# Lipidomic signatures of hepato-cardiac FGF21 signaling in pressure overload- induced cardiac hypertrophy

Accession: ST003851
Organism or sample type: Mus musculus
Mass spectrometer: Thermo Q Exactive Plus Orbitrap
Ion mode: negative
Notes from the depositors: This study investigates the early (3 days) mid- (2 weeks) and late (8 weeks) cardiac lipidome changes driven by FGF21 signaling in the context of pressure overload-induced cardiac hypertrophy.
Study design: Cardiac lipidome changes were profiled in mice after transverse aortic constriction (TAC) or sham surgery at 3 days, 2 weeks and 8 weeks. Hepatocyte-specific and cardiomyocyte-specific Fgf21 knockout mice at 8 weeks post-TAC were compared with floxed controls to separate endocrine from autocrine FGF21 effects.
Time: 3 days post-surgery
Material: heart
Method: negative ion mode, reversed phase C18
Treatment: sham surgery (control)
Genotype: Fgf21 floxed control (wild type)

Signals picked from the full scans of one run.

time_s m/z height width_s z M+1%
567 890.4650 1.0e7 16 1 57
568 788.5457 7.4e5 12 1 67
568 750.5365 3.5e5 15 - -
569 816.5555 4.5e6 6 1 51
569 700.5297 3.2e5 7 1 61
570 880.6082 8.0e6 14 1 54
570 200.8579 3.3e5 16 - -
572 892.6082 3.8e5 14 1 66
573 748.5294 2.1e6 13 1 53
573 690.5085 4.2e5 10 1 42
573 775.5503 1.4e6 14 1 45
574 939.4695 7.7e5 11 1 58
575 608.5266 1.9e6 8 1 39
576 722.5037 3.6e5 8 1 60
578 777.6138 3.9e5 9 1 43
583 724.5298 3.8e5 14 1 45
584 862.5977 2.8e6 13 1 50
585 830.5933 3.1e7 14 1 51
588 979.5226 3.8e5 16 - -
589 716.5247 2.3e6 16 1 41
593 857.6122 4.2e5 16 - -
594 342.8557 3.2e5 14 - -
596 736.5299 4.7e5 10 1 46
598 750.5455 3.5e5 11 1 39
600 915.4695 1.0e6 20 1 48
601 790.6167 5.1e5 15 1 20
602 892.6085 1.8e6 17 1 57
603 789.6134 1.0e6 14 - -
606 766.5405 8.1e7 11 1 48
606 866.4653 5.4e6 10 1 55
606 914.4714 3.4e5 19 - -
610 584.5266 3.0e5 9 1 37
611 892.4817 3.4e5 8 1 64
613 792.5563 9.9e6 11 1 48
613 941.4850 3.6e5 8 1 61
613 762.5669 3.3e5 22 - -
616 804.5563 1.2e6 13 1 48
619 212.9102 3.5e5 22 - -
620 865.6173 8.8e5 12 1 28
622 200.8580 1.9e6 22 - -
622 342.8558 5.0e5 13 - -
622 201.8582 4.1e5 22 - -
622 864.6139 1.7e6 12 - -
622 258.9009 6.2e5 20 - -
624 788.5824 2.3e6 11 1 46
624 906.6248 6.0e5 9 1 54
625 818.5926 7.1e5 19 1 50
629 891.4695 4.4e5 8 1 45
630 159.9744 4.4e5 44 - -
631 745.5492 3.4e5 11 1 18
631 880.6083 3.4e6 14 1 54
631 815.6297 3.8e5 14 1 54
633 742.5407 1.6e7 12 1 46
633 856.6080 1.5e6 17 1 59
633 581.5269 3.6e5 58 - -
633 842.4652 1.1e6 9 1 58
633 765.5861 5.0e5 23 - -
635 764.5825 1.0e6 23 - -
636 750.5448 1.3e6 12 1 56
637 873.4800 3.2e5 10 - -
639 774.5454 1.3e8 11 1 49
639 768.5577 3.9e5 15 - -
639 874.4703 1.2e7 11 1 63
639 596.5264 2.0e6 10 1 38
639 159.9743 5.4e5 6 - -
640 872.4762 6.2e5 11 - -
640 710.5041 4.3e5 10 1 46
640 922.4761 3.6e5 20 - -
643 800.5607 2.9e6 10 1 51
643 923.4746 9.9e5 24 1 54
648 804.5562 5.6e6 12 1 50
653 868.6088 6.4e5 15 1 48
653 258.9009 1.0e6 11 - -
658 215.8453 3.6e5 43 - -
659 790.5981 9.2e5 24 1 50
659 212.9102 3.3e5 48 - -
662 200.8580 4.0e6 43 - -
662 258.9010 1.4e6 10 - -
664 199.8503 4.2e5 37 - -
666 258.9009 1.5e6 7 - -
667 780.5558 3.4e5 13 - -
668 752.5613 3.5e5 11 1 46
670 776.5615 6.3e6 12 1 48
672 258.9009 1.3e6 3 - -
675 840.6134 4.2e5 21 1 57
678 941.4851 5.3e5 12 1 62
678 792.5565 1.4e7 12 1 50
679 700.5297 2.0e6 14 1 42
683 768.5560 1.8e6 12 1 48
683 258.9009 1.4e6 11 1 5
685 201.8582 9.0e5 43 - -
685 198.8636 4.5e5 43 - -
685 844.6084 4.1e5 15 1 55
686 258.9009 1.3e6 6 1 5
686 259.9011 3.1e5 42 - -
690 750.5456 1.6e7 12 1 48
692 899.4745 6.6e5 13 1 52
692 850.4707 6.2e5 11 1 56
693 882.6243 1.1e6 13 1 54
697 829.6452 3.1e5 15 1 59
698 803.6300 1.5e7 15 1 47
698 780.5558 1.2e6 13 1 48
698 778.5674 1.2e6 12 - -
698 906.6245 7.8e5 16 1 54
698 876.4864 4.9e5 9 1 55
698 925.4904 4.6e5 12 1 60
701 776.5614 9.2e6 13 1 49
705 816.6136 9.7e5 19 1 49
711 806.5932 5.4e6 15 1 46
711 200.8580 1.7e6 22 - -
713 258.9009 5.9e5 22 - -
714 215.8453 3.4e5 17 - -
719 342.8558 4.9e5 62 - -
723 857.6672 3.2e5 14 - -
724 726.5457 8.4e6 12 1 43
724 855.6606 2.1e6 13 - -
724 875.4742 4.2e5 11 - -
726 856.6641 1.1e6 13 - -
726 752.5608 1.3e6 15 1 52
731 829.6456 2.9e6 15 1 51
732 832.6089 1.5e7 24 1 50
735 778.5768 1.2e6 15 1 47
735 981.5382 3.0e5 25 - -
737 788.5611 8.1e5 14 1 56
740 610.5422 4.2e6 10 1 40
741 724.5201 1.5e6 10 1 49
742 794.5718 1.8e6 12 1 49
742 627.5324 4.2e5 11 - -
742 341.8580 3.3e5 64 - -
743 186.1026 5.6e5 252 - -
748 818.5721 1.7e6 13 1 59
748 215.8453 4.0e5 37 - -
751 212.9102 3.6e5 50 - -
760 728.5614 1.5e6 14 1 43
760 718.5405 1.3e6 14 1 38
763 401.8813 3.1e5 32 - -
767 199.8502 5.4e5 33 - -
768 777.5646 5.1e5 17 - -
769 776.5612 1.1e6 16 - -
769 198.8636 5.0e5 34 - -
772 200.8580 4.5e6 36 - -
773 201.8582 1.1e6 35 - -
774 258.9009 1.6e6 29 1 3
774 259.9011 3.7e5 32 - -
776 636.5583 3.1e6 9 1 42
778 750.5352 8.6e5 10 1 50
779 752.5608 5.2e5 15 1 52
779 806.5718 4.0e5 8 1 46
779 805.6455 3.5e5 13 1 44
781 744.5566 1.3e7 6 1 45
782 893.4854 4.1e5 7 1 52
783 858.6241 1.3e6 13 1 51
785 764.5608 4.7e5 5 1 49
786 794.5717 2.4e6 5 1 46
786 636.5580 1.8e6 4 1 44
786 843.6605 1.4e6 5 1 58
786 750.5344 5.2e5 5 1 50
787 817.6456 1.5e7 6 1 51
787 688.5893 4.3e5 5 - -
787 820.5873 4.2e5 6 1 48
788 770.5716 2.6e6 5 1 45
788 875.6870 1.1e6 5 1 47
788 857.6765 4.7e5 6 1 56
789 849.6710 4.0e5 6 1 55
790 1185.7363 1.8e6 9 1 72
790 612.5577 4.0e5 3 1 37
790 754.5765 3.1e5 7 1 48
791 820.6084 3.2e5 5 1 52
792 825.6051 5.7e5 4 1 57
792 918.6607 5.3e5 5 1 54
792 892.6448 6.5e5 6 1 61
793 723.5357 5.7e5 17 - -
793 816.6132 3.3e5 9 1 51
793 740.5605 3.0e5 5 1 47
794 828.5919 7.1e6 4 1 50
794 609.5577 2.7e6 7 1 40
795 802.5766 8.7e7 4 1 54
795 778.5764 8.0e6 4 1 48
795 902.5015 3.4e6 4 1 63
795 846.6233 1.1e6 9 1 52
795 581.5268 8.0e5 8 - -
795 950.5069 3.9e5 6 - -
795 870.5636 3.8e5 5 1 41
795 878.5008 3.1e5 4 1 61
795 843.6600 3.8e6 5 1 53
795 951.5059 8.1e5 6 1 70
797 624.5577 8.7e6 3 1 43
797 738.5354 1.4e6 4 1 54
797 650.5735 8.5e5 4 1 43
797 641.5478 6.5e5 4 1 36
798 792.6135 2.3e6 8 1 46
800 656.5842 6.7e5 4 1 40
800 770.5602 3.8e5 3 1 58
800 200.8580 1.8e6 8 - -
800 258.9008 6.2e5 8 - -
800 201.8581 4.2e5 7 - -
801 702.5453 2.6e6 5 1 43
802 780.5920 2.6e6 5 1 46
802 818.6294 1.4e6 8 1 49
803 804.5924 6.3e6 9 1 51
803 814.6424 3.7e5 4 - -
804 728.5611 6.3e6 5 1 42
804 650.5738 5.1e6 4 1 42
804 764.5509 1.2e6 4 1 57
804 667.5640 5.0e5 4 - -
804 758.5714 3.9e5 6 1 47
805 868.6445 5.3e5 5 1 46
805 846.6683 3.5e5 5 - -
806 778.5766 1.2e7 5 1 47
806 1006.6057 4.1e5 5 1 59
806 971.6529 4.0e5 5 1 77
807 857.6758 4.0e7 4 1 54
807 797.6448 4.4e5 4 1 43
807 878.5018 4.3e5 4 1 52
807 582.5301 3.5e5 10 - -
809 831.6608 6.8e7 4 1 50
809 771.6422 6.6e5 4 1 37
809 771.6285 5.6e5 5 1 71
810 980.5898 5.7e5 6 1 62
810 945.6375 5.7e5 7 1 71
810 821.6318 5.2e5 6 1 50
810 848.6499 4.4e5 7 1 38
810 899.6473 3.5e5 6 1 59
811 730.5765 1.9e6 5 1 46
811 834.6239 1.3e6 6 1 46
811 844.6438 6.3e5 8 1 58
812 860.6393 3.3e6 7 1 53
813 780.5922 3.6e6 5 1 49
813 1187.7518 5.0e5 9 1 64
814 754.5764 7.7e6 4 1 46
814 806.6081 1.4e6 4 1 47
816 846.6022 5.4e5 4 1 43
817 159.9744 7.8e5 103 - -
818 638.5737 4.3e7 4 1 43
818 752.5508 4.8e6 4 1 54
818 655.5636 3.3e6 4 1 37
818 628.5448 1.5e6 5 1 38
818 706.5608 6.8e5 5 1 40
818 692.4932 4.0e5 4 - -
818 592.5691 3.4e5 4 - -
819 746.5715 1.8e6 5 1 42
820 772.5870 3.9e6 5 1 45
820 756.5921 2.2e6 6 1 43
820 854.6736 9.2e5 4 1 59
820 804.5931 5.5e5 4 1 41
822 828.6582 2.5e6 4 1 53
822 942.6352 9.3e5 4 1 65
822 798.6028 3.1e5 5 1 46
823 690.6051 8.9e6 4 1 48
823 804.5819 2.0e6 4 1 55
823 859.6923 1.5e6 5 1 50
823 707.5951 7.6e5 4 1 50
823 680.5760 3.3e5 4 - -
824 664.5897 2.7e7 4 1 45
824 681.5793 2.2e6 4 1 44
824 654.5607 8.9e5 4 - -
824 732.5767 5.5e5 4 1 54
825 778.5667 3.9e6 4 1 61
825 833.6769 1.4e6 6 1 48
825 848.6188 3.3e5 5 1 54
825 886.6555 3.4e5 7 1 53
826 200.8579 1.8e6 10 - -
826 258.9008 5.6e5 10 - -
826 822.6029 5.2e5 4 1 51
826 201.8581 3.8e5 10 - -
827 871.6920 4.9e5 5 1 51
829 845.6762 2.0e7 5 1 51
829 994.6063 4.5e5 6 1 55
829 835.6479 3.3e5 6 1 45
830 959.6535 4.5e5 6 1 71
830 877.7025 4.2e5 4 1 40
830 862.6658 3.0e5 6 1 53
831 856.6231 1.0e6 4 1 56
831 637.5895 5.3e5 8 1 44
831 652.5893 8.7e5 3 1 37
833 830.6084 9.7e5 4 1 54
833 806.6081 8.3e5 4 1 46
835 710.6315 3.1e5 5 1 54
836 678.6049 9.2e5 3 1 42
837 652.5897 8.0e6 4 1 43
837 243.8992 5.3e5 12 - -
838 200.8580 3.4e6 12 - -
838 766.5666 1.6e6 4 1 58
838 201.8581 8.1e5 12 1 6
838 669.5798 7.7e5 4 1 41
839 258.9008 1.1e6 8 - -
839 808.6240 3.7e5 4 1 53
839 198.8635 3.5e5 13 - -
839 756.5921 1.3e6 6 1 46
839 730.5767 1.2e6 5 1 42
839 842.6736 8.3e5 4 1 53
839 820.6450 6.8e5 8 1 53
839 684.6154 4.4e5 6 1 47
840 956.6510 4.3e5 4 1 52
840 846.6601 3.9e5 11 1 51
840 832.6248 3.3e5 5 1 55
840 874.7001 3.2e5 4 1 52
842 258.9009 1.0e6 4 - -
842 695.5951 7.6e5 4 1 48
842 806.6081 3.3e5 4 1 51
843 678.6053 8.9e6 4 1 44
843 792.5827 2.0e6 4 1 54
843 847.6915 4.4e5 6 1 49
843 668.5764 3.5e5 4 - -
846 758.6080 6.9e5 7 1 46
847 859.6920 2.1e7 6 1 54
847 973.6695 4.7e5 8 1 66
847 1008.6221 4.0e5 6 1 66
847 927.6798 3.0e5 7 1 62
848 808.6237 3.5e5 6 1 54
849 749.5884 4.8e5 4 1 56
849 849.6636 3.6e5 6 1 53
852 1007.7335 3.4e5 5 1 57
853 806.5980 3.0e6 4 1 56
853 709.6106 1.2e6 4 1 49
853 760.6080 3.5e5 4 1 36
854 692.6207 1.5e7 4 1 46
854 159.9743 7.3e5 36 - -
854 682.5915 5.9e5 4 - -
855 666.6052 4.8e7 3 1 47
855 158.9742 6.8e6 16 1 3
855 780.5822 6.2e6 4 1 57
855 683.5948 3.3e6 4 1 43
855 656.5762 1.8e6 3 1 47
855 734.5921 6.3e5 4 1 44
855 720.5246 5.0e5 3 1 52
855 156.9797 3.5e5 10 - -
855 620.6011 3.4e5 3 - -
856 856.6891 1.4e6 4 1 47
856 1052.7700 4.9e5 4 1 74
857 970.6664 3.3e5 4 1 69
859 258.9008 9.8e5 8 - -
859 850.6341 4.8e5 4 1 54
860 692.6211 6.7e6 3 1 47
860 806.5984 1.6e6 4 1 56
860 709.6110 6.0e5 4 1 44
861 861.7084 7.5e5 6 1 45
861 914.6873 3.1e5 8 1 53
866 873.7081 7.7e5 8 1 58
866 694.6370 4.9e5 3 1 48
866 198.8636 4.9e5 33 - -
866 259.9011 3.5e5 31 - -
867 243.8993 1.2e6 30 - -
867 244.8971 6.0e5 27 - -
867 245.8947 4.9e5 29 - -
868 668.6213 3.5e5 4 1 38
870 706.6365 4.0e5 4 1 56
872 1009.7493 7.9e5 4 1 59
872 712.6470 4.7e5 6 1 45
872 794.5983 2.5e6 6 1 56
873 680.6210 2.7e7 5 1 47
873 697.6107 1.4e6 5 1 46
873 670.5923 8.1e5 5 - -
873 1028.7701 7.1e5 6 1 64
874 200.8580 5.0e6 34 - -
874 258.9009 1.7e6 26 1 3
874 201.8582 1.1e6 32 1 6
874 190.8583 9.4e5 6 - -
874 243.9529 9.0e5 4 - -
874 217.8777 6.7e5 17 - -
874 212.9102 6.4e5 23 - -
874 192.8554 5.6e5 6 - -
874 668.6213 5.5e5 4 - -
874 170.8321 5.0e5 4 - -
874 199.8503 4.2e5 13 - -
874 193.9258 4.1e5 284 - -
874 165.8362 3.7e5 5 - -
874 215.8453 3.7e5 9 - -
874 163.8391 3.3e5 6 - -
876 219.8322 6.0e5 9 - -
876 277.8749 3.7e5 9 1 21
876 216.8798 3.1e5 7 - -
877 401.8813 4.2e5 26 1 29
883 220.8868 3.1e5 3 - -
888 828.6499 3.1e5 5 1 53
889 808.6139 2.0e6 3 1 50
889 1493.9495 1.1e6 5 1 78
889 711.6264 9.9e5 3 1 48
889 684.6076 6.5e5 3 1 48
889 694.6367 2.7e7 4 1 47
891 771.4800 1.1e6 5 2 99
898 1419.9346 4.3e5 5 1 99
899 1443.9349 3.0e5 4 1 84
899 1445.9496 5.3e6 5 1 91
899 1469.9494 1.6e6 5 1 88
899 794.6226 3.8e5 5 1 62
901 696.6518 1.0e6 3 1 44
903 1495.9645 2.5e7 5 1 79
903 747.4798 5.7e6 4 2 97
905 708.6517 1.1e6 4 1 46
908 760.4873 2.9e5 6 2 101
910 1471.9647 3.4e6 4 1 86
910 200.8580 4.6e5 6 - -
911 1395.9333 5.8e5 5 1 78
912 1421.9500 3.5e6 4 1 82
914 1447.9649 1.1e8 6 1 92
914 723.4792 7.1e6 5 2 89
915 1469.9457 3.4e5 9 1 119
917 831.4590 4.3e5 7 1 55
919 1473.9796 7.6e6 6 1 86
